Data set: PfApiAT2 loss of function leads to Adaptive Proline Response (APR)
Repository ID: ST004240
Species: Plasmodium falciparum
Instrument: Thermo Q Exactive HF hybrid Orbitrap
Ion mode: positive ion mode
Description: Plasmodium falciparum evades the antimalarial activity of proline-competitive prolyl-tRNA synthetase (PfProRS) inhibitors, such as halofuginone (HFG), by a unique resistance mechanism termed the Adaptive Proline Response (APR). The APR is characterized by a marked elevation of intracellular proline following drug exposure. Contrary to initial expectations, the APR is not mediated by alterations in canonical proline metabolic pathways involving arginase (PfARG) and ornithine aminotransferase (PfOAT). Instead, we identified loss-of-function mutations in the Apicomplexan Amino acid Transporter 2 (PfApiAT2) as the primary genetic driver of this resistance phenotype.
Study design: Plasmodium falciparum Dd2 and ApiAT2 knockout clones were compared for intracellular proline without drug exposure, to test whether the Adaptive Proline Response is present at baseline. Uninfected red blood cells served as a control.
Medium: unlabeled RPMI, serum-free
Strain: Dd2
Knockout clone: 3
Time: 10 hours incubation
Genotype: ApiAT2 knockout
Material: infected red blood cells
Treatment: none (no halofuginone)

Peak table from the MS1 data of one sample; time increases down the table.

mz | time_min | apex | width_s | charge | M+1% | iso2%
80.948 | 6.32 | 2.5e5 | 7 | - | - | -
482.324 | 6.33 | 6.4e5 | 3 | 1 | 26 | -
159.969 | 6.33 | 4.2e5 | 15 | - | - | -
108.081 | 6.34 | 7.0e5 | 1 | - | - | -
83.060 | 6.34 | 1.4e6 | 11 | - | - | -
681.493 | 6.35 | 1.1e6 | 4 | 2 | 69 | -
108.081 | 6.36 | 8.6e5 | 1 | - | - | -
187.218 | 6.36 | 3.1e5 | 8 | - | - | -
252.195 | 6.37 | 5.1e5 | 5 | - | - | -
108.081 | 6.37 | 8.8e5 | 2 | - | - | -
601.374 | 6.38 | 8.8e5 | 4 | 2 | 67 | -
146.154 | 6.38 | 7.5e5 | 15 | - | - | -
186.213 | 6.38 | 6.1e5 | 10 | - | - | -
214.080 | 6.38 | 2.7e5 | 9 | - | - | -
697.430 | 6.38 | 4.6e5 | 4 | 2 | 79 | -
165.113 | 6.39 | 1.2e6 | 18 | 1 | 10 | -
101.071 | 6.39 | 9.5e5 | 5 | - | - | -
247.166 | 6.39 | 2.8e5 | 27 | - | - | -
108.081 | 6.39 | 8.1e5 | 3 | 1 | 11 | -
454.292 | 6.39 | 6.4e5 | 3 | - | - | -
171.185 | 6.39 | 3.1e5 | 35 | - | - | -
138.091 | 6.40 | 4.3e5 | 2 | - | - | -
667.980 | 6.41 | 3.5e5 | 5 | - | - | -
118.065 | 6.41 | 7.9e5 | 3 | - | - | -
369.084 | 6.41 | 4.2e5 | 16 | - | - | -
483.303 | 6.41 | 3.1e5 | 4 | - | - | -
282.206 | 6.42 | 4.8e5 | 6 | 1 | 21 | -
111.092 | 6.42 | 2.6e5 | 17 | - | - | -
667.478 | 6.42 | 5.1e5 | 4 | - | - | -
139.123 | 6.42 | 3.2e5 | 27 | 1 | 13 | -
214.079 | 6.42 | 2.8e5 | 6 | - | - | -
476.306 | 6.44 | 7.1e5 | 5 | 1 | 23 | -
138.091 | 6.44 | 7.0e5 | 5 | - | - | -
183.024 | 6.44 | 2.9e5 | 11 | - | - | -
214.100 | 6.44 | 2.5e5 | 7 | - | - | -
481.261 | 6.44 | 2.6e5 | 5 | 1 | 27 | -
102.128 | 6.45 | 2.8e6 | 8 | - | - | -
125.107 | 6.45 | 8.5e5 | 2 | - | - | -
118.065 | 6.45 | 8.3e5 | 17 | - | - | -
146.154 | 6.45 | 7.9e5 | 8 | 1 | 11 | -
703.506 | 6.46 | 7.8e5 | 4 | 2 | 78 | -
385.378 | 6.46 | 2.6e5 | 3 | 1 | 29 | -
285.289 | 6.47 | 4.7e5 | 4 | 1 | 20 | -
187.218 | 6.47 | 2.7e5 | 6 | - | - | -
83.060 | 6.48 | 1.4e6 | 5 | - | - | -
181.026 | 6.48 | 6.6e5 | 12 | - | - | -
186.213 | 6.48 | 6.0e5 | 4 | - | - | -
146.165 | 6.48 | 5.4e5 | 17 | - | - | -
116.107 | 6.48 | 3.3e5 | 10 | - | - | -
156.138 | 6.48 | 5.3e5 | 6 | 1 | 13 | -
143.154 | 6.48 | 3.5e5 | 26 | - | - | -
100.112 | 6.48 | 3.4e5 | 28 | - | - | -
118.086 | 6.48 | 3.4e5 | 21 | - | - | -
125.107 | 6.49 | 1.1e6 | 3 | 1 | 9 | -
171.149 | 6.49 | 8.6e5 | 7 | 1 | 13 | -
214.078 | 6.49 | 2.8e5 | 3 | - | - | -
719.443 | 6.50 | 2.6e5 | 5 | 1 | 45 | -
182.985 | 6.50 | 1.6e6 | 8 | 1 | 5 | 17
141.958 | 6.50 | 1.4e6 | 8 | - | - | -
159.969 | 6.50 | 5.3e5 | 9 | - | - | -
623.888 | 6.50 | 3.8e5 | 4 | 2 | 39 | -
101.071 | 6.51 | 2.0e6 | 4 | - | - | -
87.055 | 6.51 | 3.1e5 | 6 | - | - | -
623.386 | 6.51 | 5.4e5 | 4 | - | - | -
689.992 | 6.52 | 2.6e5 | 4 | 2 | 45 | -
108.081 | 6.53 | 7.3e5 | 4 | 1 | 14 | -
186.215 | 6.53 | 4.5e5 | 4 | - | - | -
214.081 | 6.53 | 2.9e5 | 3 | - | - | -
214.079 | 6.54 | 2.9e5 | 9 | - | - | -
164.091 | 6.54 | 4.4e5 | 11 | - | - | -
794.604 | 6.55 | 1.7e6 | 6 | 1 | 52 | -
689.490 | 6.55 | 3.3e5 | 3 | - | - | -
780.632 | 6.55 | 3.6e5 | 3 | 1 | 47 | 16
508.290 | 6.55 | 1.9e6 | 4 | 1 | 26 | -
147.076 | 6.55 | 8.4e5 | 8 | 1 | 8 | -
725.519 | 6.55 | 4.0e5 | 4 | 2 | 74 | -
90.176 | 6.56 | 3.5e5 | 4 | - | - | -
792.588 | 6.56 | 9.6e5 | 4 | 1 | 50 | -
155.154 | 6.56 | 3.9e5 | 6 | - | - | -
92.844 | 6.56 | 3.6e5 | 2 | - | - | -
92.731 | 6.56 | 2.9e5 | 5 | - | - | -
92.732 | 6.57 | 7.2e5 | 4 | - | - | -
790.573 | 6.57 | 3.7e5 | 3 | - | - | -
89.953 | 6.57 | 5.8e5 | 3 | - | - | -
214.085 | 6.57 | 5.0e5 | 5 | - | - | -
186.218 | 6.57 | 4.7e5 | 3 | - | - | -
92.844 | 6.58 | 3.4e5 | 2 | - | - | -
90.175 | 6.58 | 3.2e5 | 1 | - | - | -
766.572 | 6.59 | 2.5e6 | 3 | 1 | 43 | -
90.065 | 6.59 | 1.9e6 | 4 | - | - | -
92.956 | 6.59 | 1.2e6 | 3 | - | - | -
90.177 | 6.59 | 9.1e5 | 3 | - | - | -
90.064 | 6.59 | 7.2e5 | 3 | - | - | -
93.068 | 6.59 | 6.3e5 | 3 | - | - | -
92.954 | 6.59 | 4.9e5 | 3 | - | - | -
114.066 | 6.60 | 5.7e5 | 4 | - | - | -
89.729 | 6.60 | 4.6e5 | 3 | - | - | -
89.616 | 6.60 | 3.8e5 | 3 | - | - | -
764.557 | 6.60 | 3.0e5 | 3 | 1 | 68 | -
796.582 | 6.60 | 2.5e6 | 3 | 1 | 50 | -
89.841 | 6.60 | 2.3e6 | 4 | - | - | -
89.953 | 6.60 | 1.1e6 | 4 | - | - | -
796.618 | 6.60 | 1.1e6 | 3 | 1 | 44 | 10
89.840 | 6.60 | 1.0e6 | 4 | - | - | -
89.618 | 6.60 | 9.1e5 | 3 | - | - | -
474.357 | 6.60 | 2.8e5 | 3 | 1 | 45 | -
778.571 | 6.60 | 2.7e5 | 3 | 1 | 47 | -
752.555 | 6.60 | 2.7e5 | 3 | 1 | 69 | -
86.950 | 6.61 | 1.2e6 | 2 | - | - | -
770.602 | 6.61 | 6.6e5 | 3 | - | - | -
772.618 | 6.61 | 5.4e5 | 3 | 1 | 45 | -
89.951 | 6.61 | 4.5e5 | 3 | - | - | -
90.289 | 6.61 | 4.4e5 | 2 | - | - | -
86.949 | 6.61 | 4.4e5 | 1 | - | - | -
87.062 | 6.62 | 6.8e5 | 2 | - | - | -
794.567 | 6.62 | 1.5e6 | 4 | 1 | 62 | -
87.397 | 6.62 | 3.0e5 | 2 | - | - | -
792.551 | 6.62 | 2.8e5 | 3 | 1 | 53 | -
188.070 | 6.63 | 2.1e6 | 3 | 1 | 12 | -
86.951 | 6.63 | 1.9e6 | 2 | - | - | -
140.143 | 6.63 | 6.4e5 | 4 | - | - | -
90.289 | 6.63 | 5.6e5 | 2 | - | - | -
758.602 | 6.63 | 4.6e5 | 3 | 1 | 44 | -
771.606 | 6.63 | 3.0e5 | 4 | - | - | -
90.401 | 6.63 | 2.7e5 | 2 | - | - | -
205.097 | 6.63 | 2.4e6 | 3 | 1 | 14 | -
86.727 | 6.63 | 6.4e5 | 3 | - | - | -
86.838 | 6.63 | 2.7e5 | 4 | - | - | -
798.597 | 6.64 | 1.1e6 | 5 | 1 | 50 | -
87.509 | 6.64 | 1.0e6 | 4 | - | - | -
450.357 | 6.64 | 3.4e5 | 3 | 1 | 37 | -
768.587 | 6.65 | 1.2e6 | 4 | 1 | 54 | -
778.537 | 6.65 | 3.2e5 | 3 | 1 | 54 | -
744.588 | 6.65 | 2.8e6 | 3 | 1 | 40 | -
742.573 | 6.65 | 1.1e6 | 4 | 1 | 48 | -
740.557 | 6.65 | 2.5e5 | 5 | - | - | -
87.734 | 6.66 | 2.1e6 | 4 | - | - | -
87.510 | 6.66 | 1.7e6 | 3 | - | - | -
87.397 | 6.66 | 1.6e6 | 2 | - | - | -
87.846 | 6.66 | 5.0e5 | 4 | - | - | -
768.551 | 6.66 | 4.9e5 | 4 | - | - | -
84.507 | 6.66 | 3.5e5 | 2 | - | - | -
197.152 | 6.66 | 3.1e5 | 4 | - | - | -
87.733 | 6.66 | 6.7e5 | 2 | - | - | -
74.096 | 6.67 | 2.0e6 | 3 | - | - | -
87.621 | 6.67 | 2.0e6 | 3 | - | - | -
87.733 | 6.67 | 8.6e5 | 5 | - | - | -
792.625 | 6.67 | 4.5e5 | 3 | - | - | -
87.173 | 6.67 | 5.0e5 | 3 | - | - | -
426.357 | 6.68 | 2.8e6 | 3 | 1 | 27 | -
87.175 | 6.68 | 1.5e6 | 4 | - | - | -
730.572 | 6.68 | 1.3e6 | 3 | 1 | 47 | 11
87.286 | 6.68 | 6.8e5 | 4 | - | - | -
771.569 | 6.68 | 5.5e5 | 4 | - | - | -
84.507 | 6.69 | 2.1e6 | 1 | - | - | -
84.731 | 6.69 | 5.6e5 | 1 | - | - | -
728.557 | 6.69 | 2.6e5 | 3 | 1 | 52 | -
776.605 | 6.70 | 1.6e6 | 4 | 1 | 21 | -
770.567 | 6.70 | 1.0e6 | 4 | - | - | -
86.065 | 6.70 | 5.5e5 | 3 | - | - | -
84.283 | 6.70 | 4.7e5 | 2 | - | - | -
716.556 | 6.70 | 3.7e5 | 5 | 1 | 65 | -
86.177 | 6.70 | 2.6e5 | 2 | - | - | -
84.731 | 6.71 | 1.1e6 | 1 | - | - | -
752.520 | 6.71 | 3.3e5 | 3 | 1 | 44 | -
761.658 | 6.71 | 7.1e5 | 5 | - | - | -
214.084 | 6.72 | 2.9e5 | 2 | - | - | -
84.618 | 6.72 | 2.0e6 | 4 | - | - | -
84.731 | 6.72 | 1.1e6 | 2 | - | - | -
190.144 | 6.72 | 6.8e5 | 5 | 2 | 15 | -
414.357 | 6.72 | 3.8e5 | 5 | - | - | -
761.493 | 6.72 | 3.0e5 | 3 | - | - | -
190.395 | 6.73 | 3.2e5 | 5 | - | - | -
81.617 | 6.73 | 2.8e5 | 2 | - | - | -
84.284 | 6.74 | 2.8e6 | 4 | - | - | -
84.283 | 6.74 | 9.8e5 | 6 | - | - | -
81.393 | 6.75 | 1.4e6 | 3 | - | - | -
764.598 | 6.75 | 9.2e5 | 5 | - | - | -
84.060 | 6.75 | 5.1e5 | 4 | - | - | -
81.392 | 6.75 | 4.2e5 | 1 | - | - | -
184.073 | 6.75 | 2.1e6 | 11 | - | - | -
82.951 | 6.75 | 6.5e5 | 4 | - | - | -
83.062 | 6.75 | 2.6e5 | 3 | - | - | -
81.505 | 6.75 | 7.5e5 | 2 | - | - | -
424.341 | 6.75 | 3.2e5 | 3 | - | - | -
81.729 | 6.76 | 8.9e5 | 2 | - | - | -
744.553 | 6.76 | 2.8e6 | 4 | 1 | 49 | -
214.081 | 6.76 | 3.3e5 | 2 | - | - | -
81.394 | 6.77 | 2.7e6 | 2 | - | - | -
182.985 | 6.77 | 1.5e6 | 3 | - | - | -
141.958 | 6.77 | 1.2e6 | 3 | - | - | -
81.505 | 6.77 | 1.1e6 | 2 | - | - | -
159.969 | 6.77 | 4.0e5 | 3 | - | - | -
184.985 | 6.77 | 3.7e5 | 2 | - | - | -
72.081 | 6.77 | 4.7e5 | 3 | - | - | -
81.170 | 6.77 | 4.1e5 | 2 | - | - | -
214.085 | 6.77 | 4.0e5 | 3 | - | - | -
183.640 | 6.77 | 3.0e5 | 3 | - | - | -
81.616 | 6.78 | 2.0e6 | 2 | - | - | -
81.729 | 6.78 | 1.9e6 | 2 | - | - | -
81.728 | 6.78 | 7.6e5 | 2 | - | - | -
81.840 | 6.78 | 3.6e5 | 2 | - | - | -
729.524 | 6.79 | 1.6e6 | 3 | - | - | -
754.534 | 6.79 | 1.5e6 | 3 | 1 | 64 | -
742.536 | 6.79 | 1.0e6 | 4 | 1 | 51 | -
80.060 | 6.79 | 6.3e5 | 3 | - | - | -
791.597 | 6.79 | 5.1e5 | 3 | 1 | 57 | -
78.502 | 6.79 | 3.6e5 | 2 | - | - | -
752.518 | 6.79 | 3.3e5 | 2 | 1 | 47 | -
788.543 | 6.79 | 3.1e5 | 3 | 1 | 38 | -
130.159 | 6.79 | 1.5e6 | 2 | - | - | -
78.502 | 6.79 | 1.0e6 | 2 | - | - | -
231.116 | 6.79 | 5.4e5 | 131 | - | - | -
793.615 | 6.79 | 1.1e6 | 2 | 1 | 47 | 19
72.081 | 6.79 | 3.9e5 | 1 | - | - | -
774.561 | 6.80 | 6.3e5 | 5 | 1 | 56 | -
723.562 | 6.80 | 4.0e5 | 2 | - | - | -
78.503 | 6.80 | 1.6e6 | 2 | - | - | -
146.165 | 6.80 | 1.3e6 | 2 | - | - | -
78.614 | 6.80 | 6.4e5 | 3 | - | - | -
779.598 | 6.80 | 3.3e5 | 6 | 1 | 35 | -
772.545 | 6.80 | 3.3e5 | 3 | 1 | 38 | -
796.545 | 6.80 | 2.6e5 | 5 | 1 | 41 | -
765.584 | 6.81 | 9.1e5 | 3 | 1 | 57 | 15
726.503 | 6.81 | 3.9e5 | 3 | 1 | 43 | -
164.092 | 6.81 | 3.5e5 | 5 | - | - | -
798.562 | 6.81 | 3.5e5 | 5 | 1 | 59 | -
127.125 | 6.81 | 4.6e5 | 2 | - | - | -
124.087 | 6.82 | 2.6e6 | 2 | - | - | -
175.140 | 6.82 | 1.2e6 | 1 | - | - | -
371.326 | 6.82 | 5.7e5 | 3 | 1 | 20 | -
83.060 | 6.82 | 3.4e5 | 4 | - | - | -
692.521 | 6.83 | 1.7e6 | 3 | 1 | 42 | 12
147.076 | 6.83 | 1.0e6 | 3 | - | - | -
260.106 | 6.83 | 7.0e5 | 4 | 1 | 10 | -
121.084 | 6.83 | 4.7e5 | 2 | - | - | -
72.081 | 6.83 | 4.5e5 | 2 | - | - | -
130.050 | 6.83 | 4.5e5 | 4 | - | - | -
102.128 | 6.84 | 1.4e6 | 4 | - | - | -
776.577 | 6.84 | 6.5e5 | 5 | 1 | 54 | -
386.326 | 6.84 | 3.9e5 | 3 | 1 | 27 | -
124.087 | 6.84 | 3.0e6 | 5 | - | - | -
173.130 | 6.85 | 2.6e6 | 2 | - | - | -
678.505 | 6.85 | 2.4e6 | 3 | 1 | 39 | 9
101.071 | 6.85 | 1.6e6 | 3 | - | - | -
778.593 | 6.85 | 6.3e5 | 4 | - | - | -
210.050 | 6.85 | 5.1e5 | 3 | - | - | -
138.127 | 6.85 | 1.1e6 | 1 | - | - | -
157.110 | 6.85 | 3.3e5 | 2 | - | - | -
214.079 | 6.85 | 2.8e5 | 33 | - | - | -
700.487 | 6.85 | 2.8e5 | 3 | 1 | 48 | -
127.125 | 6.86 | 2.1e6 | 4 | 1 | 3 | 2
218.100 | 6.86 | 1.3e6 | 3 | 1 | 10 | -
130.050 | 6.87 | 4.8e5 | 3 | 1 | 7 | -
196.118 | 6.87 | 3.0e5 | 3 | - | - | -
214.081 | 6.87 | 2.8e5 | 4 | - | - | -
301.284 | 6.87 | 6.2e5 | 4 | - | - | -
147.076 | 6.88 | 3.1e6 | 4 | - | - | -
102.128 | 6.88 | 1.5e6 | 2 | - | - | -
104.107 | 6.88 | 9.9e5 | 2 | - | - | -
83.060 | 6.88 | 5.1e5 | 3 | - | - | -
163.133 | 6.89 | 1.5e6 | 13 | - | - | -
372.310 | 6.89 | 5.9e5 | 3 | 1 | 20 | -
564.358 | 6.89 | 4.2e5 | 4 | 1 | 38 | -
102.128 | 6.90 | 1.9e6 | 7 | 1 | 8 | -
83.060 | 6.90 | 7.6e5 | 2 | 1 | 6 | -
87.055 | 6.90 | 3.5e5 | 8 | - | - | -
174.149 | 6.90 | 3.2e5 | 8 | - | - | -
72.081 | 6.90 | 5.5e5 | 6 | - | - | -
186.214 | 6.90 | 3.5e5 | 15 | - | - | -
130.097 | 6.91 | 5.8e5 | 5 | 1 | 9 | -
201.123 | 6.91 | 3.8e5 | 5 | - | - | -
129.139 | 6.91 | 9.9e5 | 10 | - | - | -
159.030 | 6.92 | 3.5e5 | 32 | - | - | -
130.086 | 6.92 | 1.0e6 | 3 | - | - | -
83.060 | 6.93 | 7.8e5 | 2 | - | - | -
188.228 | 6.93 | 3.5e5 | 29 | - | - | -
101.071 | 6.93 | 2.9e6 | 7 | 1 | 5 | -
104.107 | 6.93 | 1.8e6 | 1 | - | - | -
231.170 | 6.93 | 5.3e5 | 5 | - | - | -
288.289 | 6.93 | 4.0e5 | 12 | 1 | 23 | -
116.107 | 6.94 | 2.7e5 | 8 | - | - | -
136.075 | 6.94 | 6.9e5 | 4 | 1 | 12 | -
137.046 | 6.94 | 6.6e5 | 2 | - | - | -
230.140 | 6.94 | 5.7e5 | 9 | 1 | 15 | -
136.062 | 6.94 | 2.6e5 | 3 | - | - | -
163.053 | 6.94 | 2.6e5 | 6 | - | - | -
335.313 | 6.95 | 2.0e6 | 29 | 1 | 13 | -
104.107 | 6.95 | 1.7e6 | 2 | - | - | -
165.054 | 6.95 | 1.3e6 | 4 | - | - | -
164.092 | 6.95 | 5.5e5 | 3 | 1 | 7 | 8
247.166 | 6.95 | 4.2e5 | 12 | - | - | -
202.216 | 6.95 | 1.6e6 | 28 | - | - | -
72.081 | 6.95 | 4.9e5 | 2 | - | - | -
285.334 | 6.95 | 4.3e5 | 28 | - | - | -
407.412 | 6.95 | 3.6e5 | 6 | - | - | -
226.045 | 6.95 | 3.3e5 | 5 | - | - | -
100.112 | 6.95 | 3.2e5 | 11 | - | - | -
130.086 | 6.96 | 1.5e6 | 5 | 1 | 8 | -
284.331 | 6.97 | 2.1e6 | 28 | - | - | -
158.154 | 6.97 | 6.3e5 | 6 | 1 | 13 | -
147.168 | 6.97 | 6.0e5 | 11 | - | - | -
72.081 | 6.97 | 4.5e5 | 4 | - | - | -
704.484 | 6.97 | 4.5e5 | 4 | 1 | 40 | -
174.160 | 6.97 | 2.8e5 | 10 | - | - | -
343.295 | 6.97 | 1.2e6 | 4 | 1 | 20 | -
292.132 | 6.98 | 5.4e5 | 5 | - | - | -
204.226 | 6.98 | 2.9e5 | 9 | - | - | -
365.277 | 6.98 | 2.6e5 | 4 | 1 | 25 | -
83.060 | 6.99 | 6.7e5 | 13 | - | - | -
104.107 | 7.00 | 2.1e6 | 1 | - | - | -
147.076 | 7.00 | 1.3e6 | 3 | - | - | -
118.123 | 7.00 | 4.0e5 | 10 | 1 | 11 | -
90.091 | 7.00 | 9.3e5 | 2 | - | - | -
80.948 | 7.00 | 3.8e5 | 12 | - | - | -
104.107 | 7.01 | 3.2e6 | 1 | 1 | 6 | -
118.086 | 7.01 | 8.7e5 | 7 | 1 | 4 | -
202.155 | 7.01 | 6.6e5 | 1 | - | - | -
137.046 | 7.01 | 5.8e5 | 2 | - | - | -
239.106 | 7.01 | 4.7e5 | 2 | - | - | -
141.958 | 7.01 | 4.4e5 | 3 | - | - | -
162.112 | 7.01 | 3.1e5 | 1 | - | - | -
116.071 | 7.01 | 2.9e5 | 3 | - | - | -
184.986 | 7.01 | 2.6e5 | 2 | - | - | -
132.102 | 7.02 | 8.9e5 | 2 | - | - | -
86.096 | 7.02 | 5.0e5 | 2 | - | - | -
87.055 | 7.03 | 2.6e5 | 5 | - | - | -
72.081 | 7.04 | 4.4e5 | 3 | 1 | 6 | 6
150.127 | 7.04 | 4.7e5 | 5 | 1 | 14 | -
86.096 | 7.05 | 1.6e6 | 2 | - | - | -
90.519 | 7.05 | 4.5e5 | 2 | - | - | -
398.340 | 7.05 | 4.1e5 | 5 | 1 | 23 | -
90.091 | 7.06 | 1.9e6 | 4 | 1 | 4 | -
104.107 | 7.06 | 1.3e6 | 2 | - | - | -
90.408 | 7.06 | 1.0e6 | 2 | - | - | -
90.407 | 7.06 | 4.9e5 | 4 | - | - | -
214.085 | 7.06 | 4.8e5 | 7 | - | - | -
75.100 | 7.07 | 6.9e5 | 1 | - | - | -
90.091 | 7.08 | 1.7e6 | 3 | - | - | -
184.073 | 7.08 | 1.4e6 | 5 | 1 | 6 | -
165.113 | 7.08 | 1.1e6 | 4 | - | - | -
701.454 | 7.08 | 3.5e5 | 4 | - | - | -
90.184 | 7.08 | 4.2e5 | 4 | - | - | -
694.464 | 7.09 | 7.6e5 | 4 | 1 | 44 | 10
214.081 | 7.09 | 3.1e5 | 5 | - | - | -
147.076 | 7.09 | 2.0e6 | 5 | - | - | -
163.133 | 7.09 | 1.3e6 | 2 | - | - | -
799.667 | 7.09 | 8.7e5 | 4 | - | - | -
787.666 | 7.10 | 1.6e6 | 5 | 1 | 41 | 13
700.451 | 7.10 | 8.1e5 | 5 | - | - | -
72.081 | 7.10 | 3.7e5 | 3 | - | - | -
608.385 | 7.10 | 3.3e5 | 4 | - | - | -
797.651 | 7.10 | 2.7e5 | 2 | 1 | 42 | -
676.453 | 7.10 | 1.9e6 | 4 | 1 | 39 | -
176.066 | 7.10 | 1.4e6 | 4 | 1 | 8 | -
698.435 | 7.10 | 4.8e5 | 4 | 1 | 49 | -
186.218 | 7.11 | 5.0e5 | 9 | - | - | -
786.601 | 7.11 | 5.2e5 | 2 | 1 | 50 | -
784.583 | 7.11 | 2.7e5 | 2 | 1 | 36 | -
783.635 | 7.13 | 5.3e5 | 4 | 1 | 50 | -
692.448 | 7.13 | 2.7e5 | 4 | - | - | -
165.113 | 7.13 | 2.5e6 | 3 | - | - | -
192.159 | 7.13 | 8.1e5 | 6 | 1 | 11 | -
102.128 | 7.13 | 1.3e6 | 2 | - | - | -
246.185 | 7.13 | 3.1e5 | 5 | 1 | 23 | -
150.058 | 7.13 | 3.1e5 | 1 | - | - | -
664.454 | 7.14 | 8.0e5 | 6 | 1 | 36 | 12
759.635 | 7.14 | 5.4e5 | 5 | 1 | 47 | -
186.213 | 7.14 | 2.8e5 | 10 | - | - | -
186.214 | 7.14 | 2.7e5 | 10 | - | - | -
758.623 | 7.15 | 2.8e5 | 4 | - | - | -
733.618 | 7.17 | 6.6e5 | 6 | 1 | 48 | 14
757.620 | 7.17 | 5.5e5 | 5 | - | - | -
137.045 | 7.17 | 3.7e5 | 1 | - | - | -
170.081 | 7.17 | 2.6e5 | 3 | - | - | -
102.128 | 7.18 | 1.4e6 | 1 | 1 | 8 | -
104.107 | 7.18 | 9.7e5 | 2 | - | - | -
72.081 | 7.18 | 4.4e5 | 5 | - | - | -
133.032 | 7.18 | 3.5e5 | 4 | - | - | -
75.100 | 7.19 | 2.7e6 | 3 | - | - | -
163.133 | 7.19 | 1.4e6 | 10 | - | - | -
150.058 | 7.19 | 1.1e6 | 4 | 1 | 7 | 4
203.223 | 7.20 | 2.5e6 | 12 | 1 | 12 | -
72.270 | 7.20 | 4.0e5 | 4 | - | - | -
672.420 | 7.20 | 1.6e6 | 4 | 1 | 37 | -
666.433 | 7.20 | 1.5e6 | 3 | 1 | 40 | 11
129.139 | 7.20 | 9.3e5 | 10 | - | - | -
732.608 | 7.21 | 1.1e6 | 5 | - | - | -
104.107 | 7.21 | 9.4e5 | 2 | - | - | -
166.117 | 7.21 | 3.7e5 | 10 | - | - | -
86.096 | 7.22 | 1.7e6 | 3 | - | - | -
753.586 | 7.22 | 4.6e5 | 5 | 1 | 43 | -
186.215 | 7.22 | 2.6e5 | 8 | - | - | -
731.605 | 7.23 | 2.6e6 | 5 | - | - | -
730.592 | 7.23 | 9.1e5 | 4 | - | - | -
102.128 | 7.23 | 1.2e6 | 2 | - | - | -
122.081 | 7.23 | 5.8e5 | 22 | - | - | -
86.096 | 7.24 | 1.7e6 | 2 | 1 | 7 | -
729.589 | 7.24 | 2.0e6 | 4 | - | - | -
706.589 | 7.24 | 9.7e5 | 7 | 1 | 24 | 5
